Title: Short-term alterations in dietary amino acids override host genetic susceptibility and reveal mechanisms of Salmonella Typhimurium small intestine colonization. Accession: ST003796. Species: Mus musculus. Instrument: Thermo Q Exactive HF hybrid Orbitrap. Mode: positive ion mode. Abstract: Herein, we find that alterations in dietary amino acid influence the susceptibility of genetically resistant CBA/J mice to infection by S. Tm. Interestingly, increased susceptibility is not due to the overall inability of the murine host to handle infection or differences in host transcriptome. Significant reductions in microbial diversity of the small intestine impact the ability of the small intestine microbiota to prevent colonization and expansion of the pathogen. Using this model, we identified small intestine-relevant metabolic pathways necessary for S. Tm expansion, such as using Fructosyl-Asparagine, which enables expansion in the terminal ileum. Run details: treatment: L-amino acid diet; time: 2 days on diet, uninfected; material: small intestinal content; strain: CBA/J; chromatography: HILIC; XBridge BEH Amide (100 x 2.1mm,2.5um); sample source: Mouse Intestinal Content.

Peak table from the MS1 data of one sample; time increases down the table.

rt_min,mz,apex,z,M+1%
8.88,415.193,8.7e5,1,19
8.88,650.841,4.1e5,2,82
8.88,442.192,3.2e6,-,-
8.88,246.181,3.0e6,-,-
8.88,446.261,4.5e5,-,-
8.88,444.258,4.1e5,-,-
8.89,374.240,2.3e6,1,19
8.89,653.350,9.4e5,1,29
8.89,812.454,7.4e5,3,127
8.89,249.108,2.3e6,1,11
8.89,234.109,6.7e5,1,12
8.89,556.236,8.1e5,-,-
8.89,659.703,6.2e5,3,60
8.90,347.156,6.2e5,1,18
8.91,134.045,2.5e6,-,-
8.91,389.239,1.0e6,-,-
8.91,659.369,5.1e5,-,-
8.91,365.155,4.8e5,-,-
8.91,383.204,4.1e5,-,-
8.92,317.218,2.2e6,1,15
8.92,459.292,5.6e5,-,-
8.93,310.176,1.3e6,1,18
8.93,457.240,7.9e5,1,20
8.94,349.190,6.4e5,-,-
8.95,472.288,5.5e5,-,-
8.96,253.130,2.2e6,1,13
8.96,303.203,1.2e6,1,14
8.96,89.108,9.8e5,-,-
8.96,663.311,2.8e6,-,-
8.97,72.081,1.9e6,-,-
8.97,566.767,6.2e5,2,51
8.97,816.457,5.4e5,1,40
8.97,335.156,3.9e5,-,-
8.98,408.209,2.4e6,1,17
8.98,663.813,1.8e6,2,41
8.98,389.166,1.5e6,1,15
8.98,202.071,1.1e6,-,-
8.98,586.853,5.5e5,-,-
8.98,375.235,1.8e6,1,15
8.98,476.272,1.6e6,-,-
8.98,161.129,1.3e6,1,10
8.98,531.314,1.3e6,1,26
8.98,531.289,8.2e5,1,23
8.98,445.277,5.4e5,-,-
8.98,417.245,4.6e5,1,22
8.99,331.209,4.6e5,-,-
9.00,389.690,7.2e5,-,-
9.01,364.121,2.9e6,1,13
9.01,489.731,9.5e5,-,-
9.01,407.166,4.9e5,-,-
9.02,361.208,8.8e5,1,15
9.02,276.192,4.2e5,-,-
9.02,441.208,1.7e6,1,22
9.02,522.203,1.5e6,-,-
9.02,453.209,8.3e5,2,51
9.02,976.448,7.2e5,1,55
9.02,527.158,7.2e5,1,18
9.03,410.725,5.0e5,-,-
9.03,335.145,1.2e6,1,14
9.03,601.367,7.0e5,-,-
9.03,403.230,4.3e5,-,-
9.04,148.060,6.0e5,-,-
9.05,403.255,5.9e5,-,-
9.05,279.119,4.6e5,-,-
9.06,272.172,3.2e6,1,12
9.06,361.244,1.0e6,1,21
9.06,193.082,9.2e5,-,-
9.06,274.092,6.1e5,-,-
9.07,234.108,1.2e6,1,10
9.07,345.225,6.4e5,1,19
9.07,242.642,3.9e5,-,-
9.07,184.073,4.6e5,-,-
9.07,308.115,4.0e5,-,-
9.08,332.095,1.7e6,-,-
9.08,232.082,1.3e6,-,-
9.08,290.104,1.0e6,1,13
9.08,77.527,5.5e5,-,-
9.08,375.224,2.0e6,1,23
9.09,246.156,3.9e5,-,-
9.09,440.225,2.6e6,1,20
9.09,900.190,2.1e6,2,84
9.09,900.440,2.0e6,1,10
9.09,720.554,1.7e6,-,-
9.09,720.754,1.3e6,-,-
9.09,507.785,1.2e6,2,58
9.09,720.152,9.2e5,-,-
9.10,720.353,1.6e6,1,12
9.10,899.939,1.1e6,1,91
9.10,444.282,9.0e5,-,-
9.10,720.955,7.2e5,-,-
9.11,261.119,1.7e6,1,9
9.11,220.093,7.8e5,-,-
9.11,388.230,6.1e5,1,13
9.11,361.219,5.8e5,1,16
9.11,593.304,4.0e5,-,-
9.11,721.155,3.8e5,-,-
9.11,389.239,7.2e5,1,19
9.11,672.885,7.1e5,2,76
9.11,326.182,4.8e5,-,-
9.12,157.080,2.7e6,-,-
9.12,118.086,8.3e5,-,-
9.13,374.240,1.5e6,1,17
9.13,542.330,7.0e5,-,-
9.13,404.250,4.4e5,1,22
9.14,380.203,9.1e5,-,-
9.14,407.166,6.8e5,-,-
9.14,290.085,8.9e5,-,-
9.15,158.092,5.1e5,-,-
9.16,157.074,7.9e5,-,-
9.16,111.055,5.6e5,-,-
9.16,572.312,4.3e5,-,-
9.17,847.412,4.4e5,3,136
9.17,263.087,3.4e6,1,10
9.17,176.116,2.9e6,-,-
9.17,158.092,1.2e6,-,-
9.19,331.026,2.2e6,1,9
9.19,516.801,1.2e6,2,55
9.19,434.187,7.1e5,1,22
9.19,70.065,6.4e5,-,-
9.19,251.070,3.1e6,1,10
9.19,130.098,3.0e6,1,8
9.19,505.138,1.1e6,1,17
9.20,175.707,5.7e5,-,-
9.20,116.071,1.5e6,1,7
9.21,158.092,1.8e6,1,8
9.21,130.098,3.3e6,-,-
9.21,174.534,5.6e5,-,-
9.21,697.454,5.8e5,1,39
9.22,523.342,1.4e6,1,21
9.22,70.065,6.2e5,-,-
9.22,568.843,4.0e5,2,63
9.22,260.172,5.3e5,-,-
9.23,400.145,9.8e5,1,21
9.23,197.101,5.9e5,-,-
9.23,175.130,4.0e5,-,-
9.24,70.065,5.6e5,-,-
9.24,317.218,4.4e5,-,-
9.24,175.128,5.6e5,-,-
9.24,465.264,3.9e5,-,-
9.25,490.287,5.3e5,1,21
9.26,74.096,3.5e6,-,-
9.26,265.195,8.7e5,2,36
9.26,116.071,8.9e5,-,-
9.27,347.177,5.6e5,2,39
9.27,176.116,1.6e6,-,-
9.28,543.398,8.6e5,1,30
9.28,319.150,1.4e6,1,14
9.28,466.214,4.3e5,-,-
9.28,134.045,1.1e6,-,-
9.28,414.236,6.7e5,3,71
9.29,110.071,1.9e6,-,-
9.30,333.213,1.7e6,-,-
9.30,343.209,1.3e6,1,16
9.30,276.119,1.7e6,1,12
9.30,349.160,1.0e6,1,17
9.30,363.140,7.5e5,-,-
9.31,342.139,5.5e5,-,-
9.31,374.240,1.2e6,1,17
9.32,347.229,6.3e5,1,18
9.32,360.224,3.3e6,-,-
9.32,403.230,6.7e5,1,17
9.33,278.123,1.3e6,-,-
9.33,361.227,5.3e5,-,-
9.34,282.118,9.2e5,-,-
9.34,518.829,8.8e5,2,55
9.34,461.272,8.1e5,-,-
9.34,517.298,6.3e5,-,-
9.34,373.219,5.2e5,1,19
9.34,899.956,4.3e5,-,-
9.34,279.210,1.8e6,2,26
9.35,280.139,6.4e5,1,12
9.35,419.177,5.5e5,1,20
9.35,247.104,4.9e5,-,-
9.35,329.193,9.9e5,-,-
9.35,349.697,5.7e5,2,43
9.35,899.705,4.3e5,-,-
9.36,130.086,3.6e6,-,-
9.36,315.203,8.2e5,-,-
9.36,410.213,4.2e5,1,26
9.36,303.682,4.1e5,2,25
9.37,244.166,7.8e5,1,14
9.37,388.255,6.7e5,1,19
9.37,520.255,5.9e5,1,19
9.38,869.472,1.0e6,1,42
9.39,426.246,7.3e5,1,19
9.39,129.102,2.1e6,-,-
9.39,435.742,1.9e6,2,32
9.40,501.303,2.4e6,1,25
9.40,816.170,4.4e5,2,72
9.42,131.090,3.6e6,1,4
9.42,257.124,2.9e6,1,12
9.42,129.102,2.7e6,1,7
9.42,148.110,9.8e5,-,-
9.42,246.181,6.7e5,-,-
9.42,438.208,5.3e5,1,20
9.42,400.719,4.7e5,2,41
9.42,414.246,4.7e5,1,20
9.42,816.420,4.6e5,-,-
9.42,849.721,2.8e6,3,144
9.42,850.723,1.8e6,-,-
9.42,457.277,9.6e5,-,-
9.42,118.086,7.8e5,-,-
9.42,169.095,3.8e5,-,-
9.43,293.218,7.7e5,-,-
9.43,637.793,2.7e6,2,42
9.43,174.135,2.0e6,1,6
9.44,637.543,1.6e6,2,111
9.44,398.178,5.0e5,-,-
9.44,850.389,3.0e6,-,-
9.44,515.319,8.2e5,1,24
9.44,851.057,7.2e5,-,-
9.44,442.203,6.8e5,1,21
9.44,541.298,4.3e5,-,-
9.45,423.259,1.7e6,-,-
9.45,844.507,1.0e6,1,42
9.45,394.193,6.6e5,1,15
9.46,289.187,6.7e5,-,-
9.46,375.224,7.2e5,-,-
9.47,406.212,1.6e6,1,20
9.47,443.261,3.8e5,1,20
9.48,148.116,3.5e6,-,-
9.48,147.116,4.0e5,-,-
9.49,156.077,2.7e6,-,-
9.49,115.087,5.9e5,-,-
9.49,133.097,3.0e6,1,6
9.49,301.187,3.0e6,1,14
9.49,317.193,1.5e6,-,-
9.50,116.071,2.5e6,1,6
9.50,345.213,2.0e6,1,17
9.50,424.204,1.1e6,-,-
9.50,461.272,1.1e6,1,21
9.50,285.119,1.2e6,1,13
9.50,521.239,8.3e5,-,-
9.50,374.215,4.4e5,-,-
9.51,213.098,3.0e6,1,8
9.51,299.135,4.8e5,-,-
9.52,434.238,8.9e5,-,-
9.53,479.940,9.9e5,-,-
9.53,480.274,4.3e5,-,-
9.53,74.096,3.4e6,-,-
9.54,479.605,1.4e6,1,11
9.54,718.904,1.3e6,2,72
9.54,664.363,6.6e5,-,-
9.54,546.325,6.0e5,1,24
9.54,298.151,4.3e5,1,17
9.54,431.261,8.3e5,-,-
9.55,309.129,3.3e6,1,12
9.55,247.154,4.2e5,2,18
9.56,487.288,5.6e5,-,-
9.56,222.656,4.2e5,2,21
9.57,475.288,3.9e5,-,-
9.58,359.204,8.8e5,1,15
9.58,774.910,4.3e5,2,87
9.58,274.140,1.6e6,-,-
9.58,465.231,5.0e5,-,-
9.58,667.316,4.8e5,2,56
9.59,386.240,8.3e5,-,-
9.59,389.214,5.9e5,-,-
9.59,476.272,5.4e5,1,23
9.59,443.187,9.1e5,1,17
9.60,278.124,1.5e6,-,-
9.60,695.360,7.5e5,2,74
9.60,328.139,7.4e5,-,-
9.60,366.187,6.6e5,-,-
9.60,397.256,5.7e5,1,22
9.61,280.139,6.5e5,1,17
9.62,462.287,2.6e6,2,42
9.62,318.080,7.2e5,-,-
9.62,408.763,4.4e5,2,34
9.62,446.188,6.1e5,1,19
9.62,416.251,5.8e5,1,22
9.62,260.053,5.2e5,-,-
9.63,350.192,7.2e5,-,-
9.63,349.009,4.3e5,-,-
9.63,451.215,8.3e5,1,19
9.64,438.235,7.8e5,1,25
9.65,396.198,1.3e6,1,18
9.65,502.298,3.8e5,1,23
9.65,586.289,3.3e6,2,59
9.65,386.215,9.7e5,1,17
9.66,118.086,8.4e5,-,-
9.66,685.375,7.8e5,2,71
9.66,415.243,4.6e5,-,-
9.66,400.230,3.8e5,1,16
9.66,445.277,3.9e5,1,24
9.67,379.135,2.5e6,1,16
9.67,303.178,9.0e5,1,14
9.67,409.145,1.0e6,1,16
9.67,335.145,1.9e6,1,14
9.67,346.209,1.3e6,1,18
9.67,365.156,8.6e5,-,-
9.68,700.326,6.3e5,-,-
9.69,417.246,1.1e6,1,20
9.69,360.224,1.0e6,-,-
9.69,436.259,4.3e5,2,49
9.69,257.124,1.4e6,-,-
9.70,562.283,4.8e5,-,-
9.71,522.203,2.4e6,1,24
9.71,378.248,1.2e6,2,44
9.71,444.171,9.9e5,-,-
9.72,324.129,5.2e5,-,-
9.72,374.240,5.2e5,-,-
9.72,208.653,5.1e5,2,22
9.72,355.011,4.4e5,1,14
9.72,342.139,3.3e6,1,12
9.72,375.199,1.4e6,1,15
9.73,331.198,2.0e6,1,17
9.73,711.403,7.8e5,3,124
9.73,437.224,4.7e5,1,19
9.73,471.182,3.8e5,1,20
9.73,118.086,8.0e5,-,-
9.73,416.298,6.2e5,1,20
9.74,275.171,1.3e6,1,13
9.74,336.188,7.8e5,-,-
9.74,437.134,5.9e5,1,16
9.74,284.135,3.2e6,-,-
9.74,596.829,4.1e5,1,15
9.75,337.160,5.3e5,-,-
9.75,285.139,3.9e5,-,-
9.76,222.656,2.7e6,2,18
9.76,596.328,6.3e5,-,-
9.76,444.304,5.4e5,1,22
9.77,423.208,5.7e5,1,21
9.77,399.161,5.5e5,-,-
9.77,243.109,1.6e6,1,10
9.78,532.309,6.1e5,1,28
9.78,213.098,1.3e6,-,-
9.78,397.256,5.1e5,1,20
9.79,257.179,4.7e5,-,-
9.79,416.225,4.8e5,1,22
9.80,358.208,2.5e6,1,18
9.80,344.181,4.6e5,-,-
9.80,233.138,4.2e5,-,-
9.80,74.096,3.5e6,-,-
9.81,213.098,1.5e6,1,11
9.81,399.145,2.3e6,-,-
9.81,522.814,1.6e6,2,60
9.81,319.161,1.0e6,-,-
9.82,211.642,6.2e5,-,-
9.83,474.267,1.3e6,1,20
9.83,337.160,9.2e5,-,-
9.83,347.204,7.0e5,1,18
9.83,447.256,6.2e5,-,-
9.83,684.256,1.7e6,1,28
9.83,456.743,8.4e5,1,18
9.83,429.171,3.9e5,1,18
9.84,319.198,1.4e6,1,14
9.84,288.167,6.2e5,1,16
9.85,422.276,1.4e6,1,25
9.85,244.184,5.5e5,-,-
9.85,487.360,1.1e6,1,27
9.85,285.119,4.6e5,1,18
9.85,457.244,4.1e5,2,36
9.86,402.235,5.8e5,1,18
9.86,361.183,5.7e5,-,-
9.86,348.188,4.9e5,-,-
9.87,479.788,1.5e6,2,51
9.87,347.193,8.6e5,1,16
9.87,392.239,4.0e5,1,23
9.88,333.188,7.8e5,1,14
9.88,337.160,1.3e6,1,10
9.88,340.111,4.6e5,-,-
9.89,388.292,6.9e5,1,26
9.90,712.391,4.8e5,3,109
9.91,303.178,2.6e6,1,12
9.91,472.166,1.7e6,-,-
9.91,575.314,4.0e5,-,-
9.91,475.287,4.1e5,-,-
9.92,416.298,4.4e5,1,23
9.92,208.653,4.0e5,2,33
9.93,320.134,5.1e5,-,-
9.94,371.041,3.8e5,1,19
9.95,74.096,3.4e6,-,-
9.95,332.193,3.0e6,1,14
9.95,517.275,1.2e6,2,49
9.95,570.325,1.1e6,1,32
9.95,300.119,9.9e5,1,17
9.95,399.187,8.0e5,1,24
9.95,111.055,4.5e5,-,-
9.95,276.155,3.5e6,-,-
9.95,663.380,2.1e6,2,71
9.95,654.294,1.4e6,-,-
9.95,258.174,8.7e5,-,-
9.95,309.155,4.0e5,-,-
9.96,342.139,9.8e5,1,16
9.96,339.140,9.0e5,1,15
9.96,237.090,3.9e5,-,-
9.96,254.653,5.1e5,2,31
9.96,669.730,4.8e5,3,115
9.97,405.209,4.6e5,1,24
9.98,74.096,3.4e6,-,-
9.98,910.441,9.4e5,2,94
9.99,262.151,3.3e6,-,-
9.99,265.176,1.2e6,1,16
9.99,243.109,8.5e5,-,-
9.99,607.631,6.5e5,3,58
9.99,310.163,4.5e5,-,-
10.00,335.156,8.0e5,-,-
10.00,337.191,5.2e5,-,-
10.00,285.119,2.0e6,-,-
